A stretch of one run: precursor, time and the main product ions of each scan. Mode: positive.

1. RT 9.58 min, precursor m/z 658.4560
mz: 588.8505,535.8640,275.1818,217.1494,217.1413,159.1035,159.0953,117.1039,117.0944,101.0600
Rel. Int.: 45,46,44,41,94,55,59,41,75,999

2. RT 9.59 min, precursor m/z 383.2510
mz: 383.2475,366.2413,343.2368,343.2224,343.1376,328.1655,320.3135,319.1161,292.1774,274.1659,271.1438,246.1236,238.1616,233.1975,217.1352,210.1163,193.1343,187.0226,182.1211,179.0378,177.1068,165.0943,165.0637,151.0706,133.0829,124.9910,121.1154,121.0757,121.0681,121.0615,120.0928,119.0851,93.0715,91.0593,89.0625,83.0919
Rel. Int.: 287,61,689,999,112,140,61,63,71,67,61,57,61,195,120,86,110,92,61,210,73,145,63,79,73,57,59,85,310,329,112,88,63,169,247,130

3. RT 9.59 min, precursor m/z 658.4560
mz: 342.2412,217.1468,159.1011,102.0635,101.0604
Rel. Int.: 55,66,83,66,999

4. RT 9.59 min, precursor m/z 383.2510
mz: 367.2345,343.2257,343.1411,342.2079,302.1042,284.1723,251.2256,244.0634,217.1239,165.0894,121.0678,109.1046,101.0634
Rel. Int.: 46,999,71,45,57,110,41,44,47,105,114,44,44

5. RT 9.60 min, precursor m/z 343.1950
mz: 326.2740,326.2586,303.2444,303.1591,299.2233,297.2517,297.1530,287.1888,284.0850,271.2000,269.1914,245.2097,233.1682,222.1051,221.1053,217.0699,209.1328,209.1075,205.0987,204.1788,201.1172,187.1532,183.1249,177.1644,169.1253,165.0538,151.0487,148.1127,146.0758,143.0268,127.0467,126.0945,119.0832,110.0652,109.0958,55.0517
Rel. Int.: 199,307,323,177,185,185,185,192,292,169,200,315,284,215,231,561,169,177,185,192,161,208,330,215,277,999,192,284,169,215,231,192,154,192,154,161

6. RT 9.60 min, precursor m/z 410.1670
mz: 329.1866,300.0934,299.0904,151.1484
Rel. Int.: 40,193,999,43

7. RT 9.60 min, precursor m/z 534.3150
mz: 517.4101,494.1748,489.2847,475.2718,474.2472,473.3637,456.4925,447.3620,436.2320,434.2981,433.2352,424.3839,424.2968,418.2604,403.1930,398.2457,394.7329,393.2284,393.2157,362.7112,353.0442,343.3383,339.2963,336.9186,307.2168,294.2029,280.2310,265.2314,213.1811,175.0972,135.0867,117.0978,117.0877,89.0649
Rel. Int.: 327,425,317,475,435,534,317,386,336,267,406,307,297,406,406,791,336,603,455,307,386,317,366,307,297,346,455,287,999,356,613,336,267,267

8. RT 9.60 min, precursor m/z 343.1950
mz: 326.2842,326.2429,303.1877,284.1862,283.0893,279.1706,271.2132,266.1731,266.1543,262.8849,262.0945,259.0797,244.9940,235.0693,231.0626,225.1686,219.2021,214.1332,206.1609,206.1123,201.1681,192.0950,189.1527,181.0566,178.0856,175.0542,171.1271,166.1319,165.0949,155.0550,149.1050,149.0922,146.0307,142.0083,116.0512,106.0761
Rel. Int.: 999,329,317,292,317,292,865,390,353,402,292,292,292,317,305,402,475,305,268,329,268,414,268,317,426,938,365,341,280,475,829,573,475,292,305,378

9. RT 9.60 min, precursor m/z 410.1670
mz: 370.2383,370.1560,300.1023,300.0881,299.0912
Rel. Int.: 53,95,118,64,999

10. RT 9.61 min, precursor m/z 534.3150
mz: 516.3644,493.2767,493.2597,493.2130,475.3508,473.8275,473.3557,467.2231,463.9390,449.9699,446.2981,445.1760,435.2601,428.2186,416.3587,405.2279,394.9053,391.2597,380.0027,379.1926,377.2292,338.2388,324.2357,313.0880,311.2383,308.2173,280.2273,253.1372,248.7513,239.0846,184.1061,169.0889,147.0855,137.0981,123.0804,80.0559
Rel. Int.: 595,648,478,425,340,308,308,414,372,319,414,340,319,351,393,308,319,361,308,723,457,319,298,287,351,319,308,457,999,468,436,287,319,298,330,500

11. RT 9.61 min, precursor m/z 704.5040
mz: 688.4914,687.4904,547.3344,503.3110,482.2511,427.2094,371.2233,309.1936,273.2436,265.1677,221.1380,177.1138,161.1231,141.1732,141.1645,134.0934,133.0871,131.0728,117.0984,99.1198,89.0616
Rel. Int.: 186,290,232,56,47,46,43,111,109,150,217,423,79,58,121,50,999,137,41,42,364

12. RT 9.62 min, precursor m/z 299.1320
mz: 282.2064,262.8435,253.1015,251.1472,242.1976,242.0839,241.1471,239.1855,239.1001,239.0789,238.1593,227.0670,226.1558,226.1029,220.1095,218.1568,218.1402,218.0792,216.1133,211.1406,199.1374,180.0882,172.1140,169.1071,167.0698,161.0869,155.1041,139.1170,139.0462,126.0258,123.1141,115.0528,109.1086,98.9891,93.0094,91.0557
Rel. Int.: 447,618,591,276,697,460,368,289,368,273,329,460,289,316,276,302,605,329,329,618,355,434,500,447,302,355,289,368,999,513,263,316,473,302,263,381

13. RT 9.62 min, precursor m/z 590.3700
mz: 573.4202,573.3052,555.2878,551.8463,508.3731,496.2748,496.2034,469.2742,463.3382,461.9363,461.2397,455.3013,448.2574,441.3145,425.2420,421.2161,330.2151,319.2355,309.1700,279.1472,277.2200,253.1449,236.1464,235.1296,235.1124,175.1027,175.0930,165.0864,147.0922,147.0732,147.0642,131.0681,103.0468,103.0371,87.0442,81.0371
Rel. Int.: 216,200,194,464,254,281,200,232,356,319,529,194,194,335,194,238,248,221,259,205,999,265,286,885,470,467,494,562,286,232,244,481,328,988,221,265

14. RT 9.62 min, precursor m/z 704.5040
mz: 695.9951,688.4908,687.5211,687.4922,642.2875,548.3364,547.3419,547.3257,539.7244,353.2115,309.1917,273.2455,265.1622,229.2137,223.1514,221.1451,221.1368,177.9122,177.1128,162.1290,141.1686,141.1610,134.0882,133.0933,133.0854,131.0711,117.0887,99.1178,89.0596,85.1016,71.0871
Rel. Int.: 44,141,76,420,45,60,171,85,83,64,40,129,170,70,40,142,104,46,528,77,55,53,55,190,999,122,113,49,431,46,42

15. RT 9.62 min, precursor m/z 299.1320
mz: 287.1155,282.1457,277.1497,272.2107,267.1197,266.1864,266.1006,254.2029,249.9888,240.2288,239.1828,239.1382,229.0701,215.0868,208.1706,202.1326,197.1219,195.1287,195.1149,188.1403,176.1189,173.0982,172.0812,170.1108,159.0827,155.0906,143.0873,143.0806,140.0851,129.0650,125.0024,121.0203,113.0105,98.9897,98.9843,91.0489
Rel. Int.: 624,999,537,300,433,437,300,312,300,312,325,437,300,350,337,325,300,599,300,424,774,325,337,287,312,287,484,452,287,325,300,337,362,375,924,300

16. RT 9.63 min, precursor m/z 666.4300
mz: 659.1819,575.3438,461.2892,454.7953,123.1270
Rel. Int.: 648,439,999,802,527

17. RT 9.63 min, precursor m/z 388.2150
mz: 388.2163,360.3084,348.6883,347.2195,328.8788,322.0387,307.9040,306.2819,305.9076,287.1664,278.1125,273.1787,268.2018,261.0491,260.1897,251.1364,235.0080,224.9644,217.0035,216.9947,215.0879,213.0027,204.1505,201.1688,199.1584,195.1176,192.0988,173.0927,173.0011,166.1468,154.0909,147.0749,142.0271,138.0942,123.0837,121.1063
Rel. Int.: 731,403,447,328,328,343,462,313,343,999,298,313,358,671,298,343,582,313,750,446,328,358,298,298,537,388,298,313,328,358,447,358,298,388,403,417

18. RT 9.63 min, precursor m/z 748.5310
mz: 748.5383,732.5360,732.5098,731.5473,731.5170,725.4260,709.3062,633.5479,601.2913,592.3598,591.3789,527.1677,503.3229,371.2335,353.2173,351.2263,349.2940,309.1918,273.2443,267.1863,265.1642,221.1442,221.1320,178.1143,177.1133,141.1658,135.1011,134.0966,134.0873,133.0967,133.0852,131.0701,117.0952,89.0647,89.0579,69.0384
Rel. Int.: 999,145,64,169,428,92,76,54,87,95,56,59,92,91,114,137,70,151,140,104,115,199,66,54,519,244,58,70,56,268,995,76,99,274,376,52

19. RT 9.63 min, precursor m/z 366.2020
mz: 366.1985,334.0889,325.2337,325.2205,321.2222,321.1385,303.2225,291.2223,289.1026,287.1360,284.0875,282.8611,281.8159,279.1634,267.2748,267.2026,265.0197,253.1626,252.1697,249.1303,238.1846,227.1594,221.0390,203.0836,186.0627,180.1741,177.0932,173.1355,163.1169,151.0331,149.1012,133.1037,109.1037,109.0335,93.0728,79.0546
Rel. Int.: 711,461,999,826,461,500,461,500,442,634,807,750,500,577,500,461,653,461,553,577,480,538,750,577,711,461,442,461,519,442,480,519,442,615,615,692

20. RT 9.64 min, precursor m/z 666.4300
mz: 666.4380,653.0661,648.3907,625.2471,622.2952,605.3903,556.3469,555.2928,549.2643,543.9778,523.7825,455.9876,397.2567,296.2677,261.0451,195.0093
Rel. Int.: 999,19,9,13,9,6,7,5,6,7,5,13,11,6,9,10

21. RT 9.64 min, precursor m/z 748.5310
mz: 748.5390,740.9512,732.5378,731.5158,704.4348,688.4224,687.5070,591.3598,573.3503,567.2601,397.2439,371.2291,357.1659,353.2155,309.1877,273.2536,273.2407,265.1604,229.2167,222.1422,221.1379,219.1237,177.1142,175.0955,158.1060,141.1689,141.1604,135.1037,134.0900,133.0865,131.0733,131.0655,117.0951,89.0688,89.0600
Rel. Int.: 999,37,146,503,58,41,45,148,36,37,57,41,44,86,42,66,135,85,49,39,233,99,472,52,39,47,48,69,47,843,68,56,36,68,440

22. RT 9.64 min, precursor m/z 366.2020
mz: 348.2293,340.1716,336.2241,327.1933,326.2164,325.2174,325.1545,310.1445,284.1660,280.1661,277.0773,267.9041,265.0814,254.1445,254.1207,251.1251,249.1546,239.0761,236.1273,224.2070,224.1166,223.1819,219.0181,215.0868,211.0598,202.0580,179.1648,177.0828,168.1127,165.0581,143.1052,123.1220,119.0884,102.0657,83.0815,59.0478
Rel. Int.: 486,311,337,297,770,831,297,311,621,297,405,351,621,324,297,324,594,297,351,567,297,283,283,999,283,297,365,337,959,500,324,648,446,378,337,324

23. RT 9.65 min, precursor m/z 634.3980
mz: 634.4045,617.3936,596.7634,592.4155,581.3359,575.4047,575.3784,565.7172,553.0912,541.3172,527.5022,524.4947,517.2279,505.3337,497.2027,480.2679,479.2065,409.3158,395.2276,386.2694,370.2684,315.0283,253.1369,241.1610,233.1947,222.1281,219.1360,210.1288,205.1613,191.0990,133.0831,131.0725,103.0438,103.0368,89.0620,85.0658
Rel. Int.: 999,463,116,89,150,110,270,144,95,135,169,104,150,107,89,120,153,150,186,113,92,92,123,107,116,98,120,153,107,230,183,98,233,138,257,101

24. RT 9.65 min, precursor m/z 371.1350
mz: 355.9968,355.2766,343.2158,331.1662,331.1273,330.1058,324.0897,314.1353,301.3558,294.0522,290.3056,290.2780,289.2770,279.2156,249.1203,245.0429,234.0930,221.1280,219.1673,203.0694,200.1323,192.0942,186.1302,175.0713,172.1102,172.0736,167.1047,167.0711,163.1208,146.0704,142.0827,127.0422,121.1033,107.0952,102.0915,95.0880
Rel. Int.: 778,428,272,467,519,337,324,389,272,337,441,692,376,415,363,259,259,402,285,311,285,337,324,493,259,999,324,259,259,324,298,350,791,597,389,272

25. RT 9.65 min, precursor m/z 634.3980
mz: 634.4063,617.4099,602.0048,598.3393,589.1227,582.1158,553.3068,540.2550,511.3174,505.2553,504.2251,464.2647,399.0909,365.1521,350.1931,348.4059,339.1217,328.2043,323.6776,297.1845,285.0049,278.2221,277.2273,267.1294,263.1899,261.2177,235.1249,218.9159,211.0689,191.0877,187.0822,157.1277,121.0669,103.0445,103.0368,87.0449
Rel. Int.: 999,294,173,358,179,190,168,179,168,162,179,185,162,291,196,263,157,151,157,179,268,480,615,157,313,196,637,157,280,151,263,157,324,319,218,174

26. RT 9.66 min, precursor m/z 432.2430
mz: 423.2443,392.2256,391.2654,391.2356,375.3015,373.9957,373.2395,370.2675,345.2890,345.2498,338.2443,332.1501,316.1557,313.3004,312.3046,312.2903,311.2928,306.1918,290.2177,273.1534,265.0558,261.1299,225.0911,221.1889,219.1543,210.0806,207.0773,204.1757,193.1247,171.0814,167.0835,121.1058,109.1034,102.0729,99.0798
Rel. Int.: 178,266,273,279,178,298,311,178,235,190,165,203,184,152,333,161,999,228,228,260,216,241,203,184,165,235,178,216,254,165,159,184,178,298,317

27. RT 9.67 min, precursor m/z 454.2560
mz: 438.1833,432.2600,414.2828,414.2626,414.2501,413.2217,405.8008,402.4873,401.9294,395.2370,394.2199,393.2140,375.2481,373.2318,373.1355,372.1759,371.1670,355.8132,354.1710,313.2473,285.1864,274.1220,249.1568,221.1193,191.1121,176.1497,152.1028,148.0981,137.1439,123.1225,97.8998
Rel. Int.: 439,243,265,452,465,326,250,333,371,250,311,250,439,318,235,999,508,250,356,227,220,250,318,288,303,250,409,387,515,220,432

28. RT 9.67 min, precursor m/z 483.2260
mz: 402.1833,332.2096,331.2038,250.1299,249.1230,247.1407,193.0743,193.0574,165.0682
Rel. Int.: 44,111,801,97,999,45,57,70,138

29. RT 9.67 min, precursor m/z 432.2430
mz: 415.3279,415.3050,397.2662,392.2635,392.2361,377.2104,373.2785,372.1215,369.2757,356.1331,345.2878,345.2715,331.1566,327.2190,312.2993,311.3033,311.2915,295.1552,293.0930,287.2067,283.2572,249.0601,245.1243,220.1660,210.1047,203.1038,197.1354,191.1087,161.1348,145.1086,135.1173,133.0945,124.0779,112.1143,105.0756,89.0614
Rel. Int.: 180,503,187,194,201,187,259,208,187,252,345,399,208,187,453,766,424,223,208,180,323,187,180,999,208,194,201,223,280,252,173,216,273,309,395,201

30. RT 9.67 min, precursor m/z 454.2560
mz: 413.1998,372.1617,371.1613,325.2128,291.0287,134.1108,123.1160
Rel. Int.: 642,785,678,559,547,999,488

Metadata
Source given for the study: cover crops
Preparation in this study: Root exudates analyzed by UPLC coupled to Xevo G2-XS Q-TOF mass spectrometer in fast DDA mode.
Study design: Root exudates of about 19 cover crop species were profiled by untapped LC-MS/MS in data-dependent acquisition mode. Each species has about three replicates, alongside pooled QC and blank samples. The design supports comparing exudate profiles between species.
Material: root exudate
Project: CoverCrop RootExudates LCMS/MS DDA
